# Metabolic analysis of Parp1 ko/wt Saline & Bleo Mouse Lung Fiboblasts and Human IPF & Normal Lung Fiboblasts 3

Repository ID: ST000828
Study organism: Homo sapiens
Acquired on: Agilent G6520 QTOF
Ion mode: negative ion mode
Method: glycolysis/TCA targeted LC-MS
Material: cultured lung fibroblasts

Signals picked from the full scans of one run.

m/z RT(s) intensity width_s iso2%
806.497 508 6.6e2 11 -
329.186 509 9.6e2 11 -
183.004 509 9.0e2 16 -
279.082 509 7.7e2 4 -
181.002 509 7.4e2 9 -
147.053 509 7.2e2 10 -
271.089 509 6.9e2 5 -
185.015 509 6.5e2 15 -
215.035 510 9.6e2 5 -
179.058 510 7.7e2 15 -
798.528 510 7.0e2 6 -
242.080 510 6.0e2 28 -
222.133 510 5.8e2 24 -
1176.233 511 8.9e2 52 -
293.174 511 6.0e2 9 -
785.516 512 1.4e3 17 -
182.045 512 1.2e3 7 -
1008.006 512 9.8e2 15 -
152.935 512 6.0e2 19 -
149.057 512 5.9e2 14 -
419.222 513 1.4e3 18 53
199.099 513 7.1e2 11 -
746.527 513 6.0e2 8 -
201.147 513 5.8e2 26 -
170.082 514 9.9e2 20 -
676.889 514 8.2e2 17 -
848.519 514 6.4e2 6 -
969.003 514 5.8e2 6 -
782.498 515 1.6e3 19 -
824.551 515 1.0e3 13 -
791.543 515 7.9e2 12 -
150.933 515 7.4e2 41 -
386.819 515 5.9e2 14 -
227.200 516 1.7e3 70 -
301.159 516 1.5e3 18 -
253.216 516 1.5e3 70 -
154.946 516 1.1e3 41 -
164.035 516 9.9e2 14 -
299.003 516 9.0e2 24 -
182.050 516 8.8e2 6 -
201.036 516 6.5e2 23 -
139.984 516 5.9e2 18 -
279.079 517 1.6e3 17 -
284.267 517 1.4e3 58 -
157.048 517 8.0e2 20 -
676.878 518 7.3e2 6 -
262.070 518 7.2e2 17 -
848.539 519 7.8e2 24 99
772.521 519 7.5e2 25 -
298.998 520 8.8e2 17 -
316.115 520 6.5e2 11 -
179.054 521 7.6e2 41 -
824.544 522 1.7e3 18 -
746.513 522 1.1e3 27 46
225.152 522 7.2e2 10 -
718.503 522 6.8e2 13 -
185.080 522 6.7e2 14 -
763.520 522 6.6e2 15 -
352.223 522 5.8e2 9 -
340.994 523 8.1e2 12 -
147.063 523 6.5e2 13 -
209.069 524 8.3e2 13 -
202.050 524 6.3e2 16 -
151.043 524 5.9e2 5 -
343.090 525 1.1e3 19 -
323.109 525 9.9e2 7 -
280.150 525 8.1e2 17 -
796.023 525 6.5e2 13 -
305.029 526 1.2e3 9 -
131.074 527 1.1e3 4 -
734.504 527 9.9e2 18 -
825.547 527 9.6e2 19 -
826.552 527 8.8e2 27 -
199.169 527 7.2e2 43 -
763.530 527 7.0e2 9 -
733.485 527 6.5e2 23 -
279.153 527 6.0e2 7 -
180.187 528 8.7e2 15 -
223.019 528 7.4e2 10 -
388.819 529 5.8e2 30 -
215.032 530 1.4e3 38 -
173.089 530 6.6e2 15 -
341.002 530 6.4e2 7 -
293.178 530 6.4e2 8 -
343.086 531 1.2e3 17 -
262.064 531 9.6e2 14 -
142.020 531 7.6e2 22 -
143.069 531 6.1e2 23 -
732.479 532 1.6e3 20 -
269.246 532 9.4e2 26 -
308.112 532 6.0e2 6 -
391.283 533 1.1e3 18 -
250.030 533 8.5e2 8 -
248.042 533 8.2e2 26 -
389.196 533 7.5e2 20 -
131.078 533 6.1e2 10 -
236.093 534 1.7e3 19 -
734.498 534 8.9e2 11 -
130.053 534 6.2e2 8 -
202.108 535 1.3e3 17 -
